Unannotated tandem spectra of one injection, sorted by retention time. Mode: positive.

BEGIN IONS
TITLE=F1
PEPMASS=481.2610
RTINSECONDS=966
131.1224 97
172.0977 221
173.8684 99
186.1155 125
207.1156 110
242.9598 128
277.8794 97
289.9329 97
305.2635 97
315.3828 106
332.7942 103
340.3832 108
341.7892 96
387.7882 99
396.1351 105
430.2382 94
431.2820 97
481.2603 999
END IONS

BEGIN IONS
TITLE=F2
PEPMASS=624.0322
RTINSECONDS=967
455.9846 32
475.9912 31
477.9885 50
540.0051 105
558.0147 34
622.0289 999
END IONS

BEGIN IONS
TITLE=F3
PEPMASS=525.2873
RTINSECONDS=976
97.1026 107
137.1003 109
201.0164 111
214.9146 209
233.8720 116
255.1017 107
275.9410 109
333.9520 129
359.2871 129
361.8273 118
366.3675 126
380.7820 120
396.7841 186
403.7676 144
428.2984 126
458.3532 179
463.7610 122
525.2900 999
END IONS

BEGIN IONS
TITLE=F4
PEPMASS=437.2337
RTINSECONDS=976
97.9663 226
141.9590 278
176.0296 149
181.0201 138
192.9568 138
201.8684 157
214.9175 146
231.0928 174
263.0877 140
285.9796 136
310.1577 142
331.8991 140
348.8741 192
350.8931 149
359.7620 181
379.8400 138
392.8818 140
437.2321 999
END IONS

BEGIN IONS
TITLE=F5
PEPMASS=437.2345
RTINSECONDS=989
109.0261 114
112.0081 109
132.9313 116
141.9622 239
166.0120 118
188.0076 135
195.9921 108
213.9946 118
222.8960 106
229.0364 120
240.0775 205
242.7924 116
261.9314 118
313.3279 120
339.7708 111
359.3284 109
363.3109 109
437.2325 999
END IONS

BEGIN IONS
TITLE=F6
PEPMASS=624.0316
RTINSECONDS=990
477.9892 49
540.0051 118
558.0162 40
622.0288 999
END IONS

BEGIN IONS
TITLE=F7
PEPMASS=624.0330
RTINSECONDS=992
393.9691 33
455.9864 35
475.9936 35
477.9886 60
540.0051 142
558.0164 46
622.0294 999
END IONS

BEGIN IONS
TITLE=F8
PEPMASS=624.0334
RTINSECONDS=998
393.9711 31
475.9907 32
477.9879 46
540.0046 125
558.0150 41
622.0289 999
END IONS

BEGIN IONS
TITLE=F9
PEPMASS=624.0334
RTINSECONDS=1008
393.9698 38
475.9923 33
477.9888 50
540.0048 132
558.0162 37
622.0291 999
END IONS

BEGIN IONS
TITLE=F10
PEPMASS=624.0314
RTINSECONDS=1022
393.9694 38
475.9924 35
477.9889 52
540.0052 124
558.0176 52
622.0290 999
END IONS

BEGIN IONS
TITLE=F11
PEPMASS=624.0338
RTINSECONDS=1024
393.9697 30
455.9860 31
477.9887 57
540.0049 130
558.0170 40
622.0287 999
END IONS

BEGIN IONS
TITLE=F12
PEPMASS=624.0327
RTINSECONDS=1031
393.9707 34
455.9866 32
475.9938 35
477.9886 54
540.0058 160
558.0153 55
622.0292 999
END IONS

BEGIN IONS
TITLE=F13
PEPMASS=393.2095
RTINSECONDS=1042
95.0820 109
133.0161 105
143.9736 105
149.0223 388
150.0494 112
151.0225 118
183.0663 107
188.0130 101
209.0711 114
233.0670 105
247.9830 104
275.9409 104
291.1186 115
297.1218 109
310.1547 114
338.0143 109
386.1261 102
393.2068 999
END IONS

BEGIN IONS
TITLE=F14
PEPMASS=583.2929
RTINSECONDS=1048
169.0971 82
239.0652 91
252.9535 109
269.8203 90
288.9419 76
295.2112 76
313.2118 79
329.0695 82
334.9369 81
357.9769 74
397.9290 79
456.0067 72
467.5009 76
525.3111 228
527.3005 82
529.1234 74
558.0185 91
583.2925 999
END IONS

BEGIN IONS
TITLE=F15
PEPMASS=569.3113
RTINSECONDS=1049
113.9795 63
130.0909 65
158.0822 68
273.9960 72
288.0775 68
301.1407 68
339.1115 63
345.0490 72
350.8704 71
376.1374 78
389.8927 66
396.3405 66
415.8510 72
434.4453 91
440.2068 69
456.3293 66
465.7446 71
569.3143 999
END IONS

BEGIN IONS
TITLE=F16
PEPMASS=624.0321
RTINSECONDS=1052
393.9696 42
455.9869 31
477.9892 61
540.0070 133
558.0146 56
622.0294 999
624.0322 35
END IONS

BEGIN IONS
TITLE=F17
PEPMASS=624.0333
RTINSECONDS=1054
393.9685 36
455.9875 33
475.9933 33
477.9884 64
540.0059 117
558.0178 50
622.0292 999
END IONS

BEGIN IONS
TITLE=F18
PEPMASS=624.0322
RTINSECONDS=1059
477.9904 70
540.0052 141
558.0170 38
622.0282 999
END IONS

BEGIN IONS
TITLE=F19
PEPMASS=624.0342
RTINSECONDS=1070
455.9868 31
477.9896 53
540.0055 130
558.0159 44
622.0288 999
624.0348 30
END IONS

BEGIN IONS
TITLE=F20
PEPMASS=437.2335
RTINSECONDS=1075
99.0830 124
113.9879 86
127.9931 88
151.0224 96
157.0641 84
158.0921 84
172.0943 148
226.9412 83
238.9544 91
249.0953 87
315.2059 86
341.9689 84
345.2283 84
349.1410 110
368.8022 83
399.0874 90
413.2646 120
437.2343 999
END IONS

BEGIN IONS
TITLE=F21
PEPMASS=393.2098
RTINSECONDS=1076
133.9760 273
142.9545 190
144.9244 190
149.0222 878
151.9956 182
166.0272 193
167.0174 201
250.9277 188
254.9268 215
304.0971 179
307.9988 182
309.9554 235
313.2010 182
318.9259 185
325.2222 182
329.0007 179
391.2006 182
393.2069 999
END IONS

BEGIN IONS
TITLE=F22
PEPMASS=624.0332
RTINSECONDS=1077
393.9701 30
475.9910 38
477.9880 57
540.0061 131
558.0150 41
622.0288 999
END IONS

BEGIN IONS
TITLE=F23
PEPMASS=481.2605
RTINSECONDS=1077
97.0613 84
110.9733 82
144.9795 75
172.0949 128
212.0564 84
249.0389 77
263.1068 88
265.1161 82
281.0659 87
297.9514 86
325.0574 83
362.9467 87
371.2610 77
388.3320 94
397.8178 76
412.2430 80
439.0944 102
481.2599 999
END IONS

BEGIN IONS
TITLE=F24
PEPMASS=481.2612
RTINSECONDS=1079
133.0964 84
172.0958 138
179.0649 81
193.0810 96
233.1460 91
246.0648 84
281.0894 73
283.2264 75
313.1204 72
316.8706 72
318.1847 91
318.8268 79
318.9972 80
350.9525 83
383.0038 83
423.1796 72
434.2094 77
481.2617 999
END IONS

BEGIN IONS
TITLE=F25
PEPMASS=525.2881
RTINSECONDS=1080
116.0730 108
190.0573 114
195.1053 99
197.0314 106
198.0903 118
226.1096 98
229.0694 94
238.1593 104
239.0559 106
287.0898 98
295.1276 118
302.9890 104
332.2321 96
384.0080 103
387.1227 104
461.8406 101
476.1667 101
525.2873 999
END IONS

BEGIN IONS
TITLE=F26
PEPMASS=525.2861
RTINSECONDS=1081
105.0285 81
172.0926 189
240.9252 84
280.0406 99
298.2605 92
301.1415 103
312.8777 80
316.2021 94
336.9517 99
343.0359 105
345.2242 83
360.0861 83
390.8314 106
395.3874 100
413.1073 96
478.8293 99
519.2568 89
525.2875 999
END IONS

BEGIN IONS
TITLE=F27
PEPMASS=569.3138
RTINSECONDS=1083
125.0975 124
166.9482 117
172.0462 126
172.0945 115
242.0743 146
273.0592 117
323.9834 122
326.9598 136
346.0394 142
374.0817 122
377.6734 150
403.2403 113
429.0555 117
435.9342 115
445.9896 111
448.7813 113
459.0469 120
569.3150 999
END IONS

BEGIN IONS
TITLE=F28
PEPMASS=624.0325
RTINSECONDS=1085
393.9711 39
475.9920 33
477.9892 49
540.0068 137
558.0145 45
622.0289 999
END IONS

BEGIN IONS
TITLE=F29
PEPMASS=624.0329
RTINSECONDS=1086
393.9700 38
477.9891 73
540.0052 144
558.0166 43
622.0293 999
END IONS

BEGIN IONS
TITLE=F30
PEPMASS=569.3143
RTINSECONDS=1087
140.8920 109
173.0960 90
204.9727 99
231.8275 93
241.0178 90
252.0691 99
263.1650 125
275.1292 90
313.2083 91
317.8586 93
337.1022 112
354.8734 104
383.2139 95
398.1432 99
497.4763 99
502.5836 104
567.2911 93
569.3114 999
END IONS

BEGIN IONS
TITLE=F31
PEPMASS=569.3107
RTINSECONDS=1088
82.9110 109
141.1233 89
154.0026 114
173.9679 106
237.0593 109
258.9288 114
262.9876 109
319.1001 107
323.0894 94
353.2276 92
377.2099 99
381.0882 92
403.1923 109
419.9838 124
443.7130 127
474.5111 90
490.0055 97
569.3143 999
END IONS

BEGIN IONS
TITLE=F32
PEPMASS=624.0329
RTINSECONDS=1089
455.9870 44
475.9936 34
477.9877 55
540.0047 152
558.0164 48
622.0293 999
END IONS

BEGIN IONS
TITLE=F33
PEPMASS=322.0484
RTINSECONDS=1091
153.9804 72
167.0124 47
186.0059 82
215.0342 125
215.9848 52
227.9840 236
230.0010 177
230.9846 44
245.9951 334
248.0107 201
260.0111 813
261.0004 69
278.0216 999
290.0220 820
291.0254 59
308.0313 988
309.0357 97
322.0477 430
END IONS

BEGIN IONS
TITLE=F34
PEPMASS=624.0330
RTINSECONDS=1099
393.9693 42
455.9870 31
475.9907 33
477.9874 46
540.0063 143
558.0156 61
622.0290 999
END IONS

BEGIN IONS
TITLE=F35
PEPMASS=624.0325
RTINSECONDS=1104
393.9719 41
455.9872 31
475.9919 36
477.9885 51
540.0040 132
558.0151 40
622.0286 999
END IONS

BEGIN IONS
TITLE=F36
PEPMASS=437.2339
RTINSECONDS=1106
89.1098 104
105.0692 107
130.1612 107
155.9749 142
164.9329 97
198.0343 104
203.1553 110
236.9675 100
282.8516 94
294.8850 100
304.1249 105
309.0987 100
355.1466 99
398.0518 99
414.7976 137
434.4494 125
435.3448 94
437.2345 999
END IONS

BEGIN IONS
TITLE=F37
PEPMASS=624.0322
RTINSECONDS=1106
393.9707 37
415.9703 34
455.9855 32
475.9914 43
477.9885 60
540.0059 143
558.0161 43
622.0284 999
END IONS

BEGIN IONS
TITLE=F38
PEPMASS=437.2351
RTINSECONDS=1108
109.1029 75
137.9230 73
138.9732 75
141.9676 74
161.1334 74
169.8761 75
174.8946 75
175.0026 74
188.0157 142
211.0618 87
220.1298 77
233.8901 90
235.0711 80
272.2025 82
299.1433 71
313.8840 70
331.2147 98
437.2359 999
END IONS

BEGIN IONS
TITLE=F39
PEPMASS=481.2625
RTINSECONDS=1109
160.0074 74
172.0950 118
183.0016 77
186.1103 83
196.9922 69
216.9238 68
221.1897 78
229.9939 73
240.0851 80
255.1363 90
300.9440 89
302.0381 85
311.1324 89
335.1644 78
345.1914 67
365.0403 73
375.3242 78
481.2606 999
END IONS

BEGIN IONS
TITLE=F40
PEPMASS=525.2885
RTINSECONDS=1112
198.0483 90
284.1234 87
299.1433 87
301.1386 116
301.2062 89
307.2319 123
312.7018 86
315.1884 93
331.1641 89
381.1075 86
395.2529 86
407.0691 83
416.8325 86
433.1122 86
479.3339 92
483.2586 89
523.2048 168
525.2875 999
END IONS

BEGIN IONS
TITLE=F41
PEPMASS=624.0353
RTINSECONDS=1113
393.9718 37
475.9953 31
477.9875 52
540.0048 136
558.0145 44
622.0289 999
END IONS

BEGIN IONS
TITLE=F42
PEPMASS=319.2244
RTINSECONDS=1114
183.0062 44
186.0074 108
197.9752 91
201.0193 79
215.0335 128
215.9844 59
227.9856 198
230.0014 150
233.0427 53
245.9956 295
248.0107 165
257.9946 44
260.0107 661
261.1308 51
278.0217 764
290.0223 494
308.0324 999
308.0699 71
END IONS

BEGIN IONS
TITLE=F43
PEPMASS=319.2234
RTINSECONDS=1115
153.9815 75
183.0065 97
186.0076 87
197.9727 74
215.0326 139
215.9854 55
216.0184 45
227.9852 165
230.0010 107
233.0455 44
245.9955 270
248.0105 126
260.0111 766
260.0495 51
260.9966 120
278.0211 872
290.0224 647
308.0319 999
END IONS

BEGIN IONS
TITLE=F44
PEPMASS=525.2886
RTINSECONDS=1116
141.9724 63
147.0790 59
172.0966 83
249.1085 160
250.1163 66
250.9280 62
268.9199 75
301.1413 236
306.2886 66
315.9230 60
341.2161 61
478.3164 61
489.4928 65
496.0631 66
501.0340 62
514.2457 69
523.2734 61
525.2886 999
END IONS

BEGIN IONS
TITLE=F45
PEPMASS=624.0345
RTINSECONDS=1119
393.9692 31
455.9818 30
475.9922 30
477.9890 57
540.0054 133
558.0174 52
622.0295 999
END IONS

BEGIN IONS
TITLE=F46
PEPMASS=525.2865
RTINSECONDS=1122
76.9408 63
184.8890 60
186.9107 60
197.0425 63
198.0455 61
198.8940 60
215.0630 61
252.8753 62
254.0915 65
259.9212 63
295.1719 81
301.1405 71
314.2785 60
325.2761 61
365.0898 65
485.9629 64
523.2699 60
525.2850 999
END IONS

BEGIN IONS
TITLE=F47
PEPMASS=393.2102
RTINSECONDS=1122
97.0613 122
108.0899 126
109.0999 127
117.0710 122
131.0017 122
149.0228 325
150.0274 249
151.1055 219
157.1190 129
184.9827 167
185.0117 196
254.0978 127
272.2582 135
275.0433 127
294.2675 137
313.1660 124
372.8983 139
393.2094 999
END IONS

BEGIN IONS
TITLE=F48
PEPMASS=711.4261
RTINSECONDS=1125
109.1008 125
251.1325 117
294.9670 146
295.1138 109
307.1866 107
317.0686 107
328.2297 125
347.2901 117
355.0604 125
373.2361 152
401.3821 125
429.2158 107
447.4514 127
470.8419 127
540.3294 142
571.3174 105
665.4078 131
711.4260 999
END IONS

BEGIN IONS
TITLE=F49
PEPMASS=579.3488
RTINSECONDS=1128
138.0258 75
165.1296 101
184.8901 75
184.9079 90
184.9917 90
190.9014 92
227.1031 77
290.9457 78
305.2458 103
337.3313 103
347.2681 81
373.0981 77
373.2248 82
389.0298 76
464.8101 95
525.2928 123
525.7498 76
579.3475 999
END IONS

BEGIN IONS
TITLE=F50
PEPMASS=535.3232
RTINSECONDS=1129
129.0727 111
135.0805 91
155.0256 91
172.0982 173
199.0988 92
258.1011 95
271.1541 91
282.2737 140
320.2374 91
322.9716 99
343.2326 94
395.8224 92
486.0114 105
487.4806 97
491.0640 103
521.5196 100
533.6920 100
535.3248 999
END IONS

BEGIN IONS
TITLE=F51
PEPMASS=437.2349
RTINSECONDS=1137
97.0986 74
133.0986 63
135.0066 63
151.1715 74
154.0224 65
158.0823 76
172.0911 88
184.8861 278
185.8904 68
187.0198 66
195.0359 66
279.1531 85
285.2169 68
319.9742 68
327.2618 66
376.3264 70
426.9581 76
437.2347 999
END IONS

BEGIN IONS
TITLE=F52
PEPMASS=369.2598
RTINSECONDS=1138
107.0797 67
121.1003 74
148.9581 69
151.0738 92
154.0791 73
167.0843 72
183.0260 67
184.8870 146
186.0503 70
199.0259 72
207.1355 69
263.2778 80
283.1795 113
309.2247 75
329.2534 74
333.2837 74
367.2200 95
369.2602 999
END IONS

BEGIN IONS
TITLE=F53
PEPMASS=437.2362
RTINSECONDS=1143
118.9736 82
149.0246 131
153.9978 81
165.0939 84
167.1435 81
182.8889 86
184.8878 223
249.2839 92
281.0662 79
284.2845 100
291.2680 88
331.1705 85
361.3925 100
373.2173 81
378.2571 84
379.1429 97
386.3255 79
437.2350 999
END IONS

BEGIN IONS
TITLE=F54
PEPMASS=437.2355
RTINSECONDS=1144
97.0986 78
109.1030 74
121.0990 82
123.1156 72
148.1199 68
162.9986 68
164.9050 92
180.9933 71
184.8893 135
185.8866 137
193.0092 74
203.0252 100
218.0850 72
227.0373 73
259.2329 73
283.1261 73
397.1643 70
437.2339 999
END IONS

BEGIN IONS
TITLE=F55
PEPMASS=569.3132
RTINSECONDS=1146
123.1179 124
151.1081 113
158.9632 207
169.0895 132
172.0970 136
184.8920 195
202.9035 122
212.0191 113
226.9537 330
242.1024 113
257.1505 130
284.3316 122
303.1901 116
324.8608 160
429.3153 116
525.1397 132
567.5071 162
569.3129 999
END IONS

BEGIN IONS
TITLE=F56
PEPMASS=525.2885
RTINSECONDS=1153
121.0970 55
125.0953 56
140.0699 61
163.1483 51
170.8932 57
184.8896 126
221.1930 52
230.9236 60
267.2308 62
268.2652 51
276.9391 54
298.3430 51
306.1600 52
314.8112 52
332.1816 53
357.0487 50
422.7260 60
525.2863 999
END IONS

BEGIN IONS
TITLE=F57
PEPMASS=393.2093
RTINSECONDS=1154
126.9819 107
127.9978 105
128.9802 107
130.9972 148
142.9984 162
149.0228 204
153.0168 103
158.9953 143
167.0416 129
174.9888 185
181.0616 121
185.0111 126
189.0076 139
199.0237 148
223.0227 103
313.1672 108
391.1891 129
393.2094 999
END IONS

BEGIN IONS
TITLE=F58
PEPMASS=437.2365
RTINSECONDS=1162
93.9745 84
126.9654 82
130.9973 97
135.1245 81
138.1334 84
139.9970 86
168.0056 76
189.0108 135
193.1999 88
205.0213 75
215.1333 80
217.8826 80
233.0521 78
237.9204 78
259.0826 76
398.8737 84
435.2191 81
437.2343 999
END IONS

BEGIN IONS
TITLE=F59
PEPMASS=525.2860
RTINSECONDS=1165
98.9901 84
124.0238 65
134.9489 69
171.1349 76
184.8079 72
184.8863 61
224.1086 60
252.8746 62
278.9660 70
283.9964 69
343.0692 61
370.8057 75
395.7513 72
416.7273 66
437.1554 67
506.5308 66
522.5854 60
525.2862 999
END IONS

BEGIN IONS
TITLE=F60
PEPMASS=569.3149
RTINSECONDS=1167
160.8636 129
175.9716 117
199.1381 111
266.8929 115
268.8384 137
281.9602 131
309.9733 129
312.9939 141
342.0906 113
382.8366 139
390.8120 125
412.7520 147
425.6613 121
466.6649 119
481.6654 113
504.7116 133
538.0082 129
569.3130 999
END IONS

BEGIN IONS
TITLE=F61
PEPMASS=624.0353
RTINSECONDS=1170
393.9695 43
455.9867 34
475.9926 33
477.9896 67
540.0050 124
558.0143 44
622.0288 999
END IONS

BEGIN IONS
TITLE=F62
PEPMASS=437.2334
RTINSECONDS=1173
141.9582 114
142.9950 104
158.9908 106
169.0350 97
174.8999 102
174.9946 131
198.0679 116
202.8976 112
238.9822 133
247.9327 106
278.8311 123
314.8639 99
322.8323 150
338.8005 104
349.1895 118
390.9948 136
434.8022 106
437.2361 999
END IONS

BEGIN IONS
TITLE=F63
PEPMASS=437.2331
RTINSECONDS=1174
126.9452 94
130.0888 104
158.0799 124
159.9674 119
161.9673 93
173.8422 102
184.8922 128
185.9779 116
245.8436 93
280.2104 107
307.7760 127
309.1200 111
311.2836 102
311.9539 93
359.8638 111
394.6805 128
435.2209 101
437.2339 999
END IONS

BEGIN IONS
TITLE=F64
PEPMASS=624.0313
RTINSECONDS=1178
455.9849 36
477.9875 59
540.0059 127
558.0165 43
622.0286 999
END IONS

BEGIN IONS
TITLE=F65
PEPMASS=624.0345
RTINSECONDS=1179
393.9700 34
415.9696 32
455.9836 30
475.9948 39
477.9903 40
540.0049 122
558.0152 40
622.0291 999
END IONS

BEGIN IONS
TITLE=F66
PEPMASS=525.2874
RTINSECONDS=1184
145.9794 116
158.9282 116
170.0030 130
188.9200 110
228.9372 114
292.8340 114
317.0084 119
325.0218 130
343.3672 147
390.8551 128
391.7516 137
397.4852 123
401.7927 135
411.8842 124
432.2525 128
464.8616 112
478.8382 117
525.2863 999
END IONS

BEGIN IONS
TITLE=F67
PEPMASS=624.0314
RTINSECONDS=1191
475.9940 36
477.9880 55
540.0048 110
558.0163 50
622.0291 999
END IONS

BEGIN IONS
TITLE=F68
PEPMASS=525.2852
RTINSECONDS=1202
162.8969 104
192.9151 101
206.9266 170
215.2058 109
217.2489 113
248.9043 113
266.9544 104
335.1805 213
338.8442 107
343.7577 101
347.8213 110
392.7175 101
409.0326 113
421.9085 128
427.7270 145
439.2480 113
441.1100 126
525.2843 999
END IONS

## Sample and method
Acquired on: maXis
Run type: blank
Data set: Cave Bacteria Metabolic Profiling
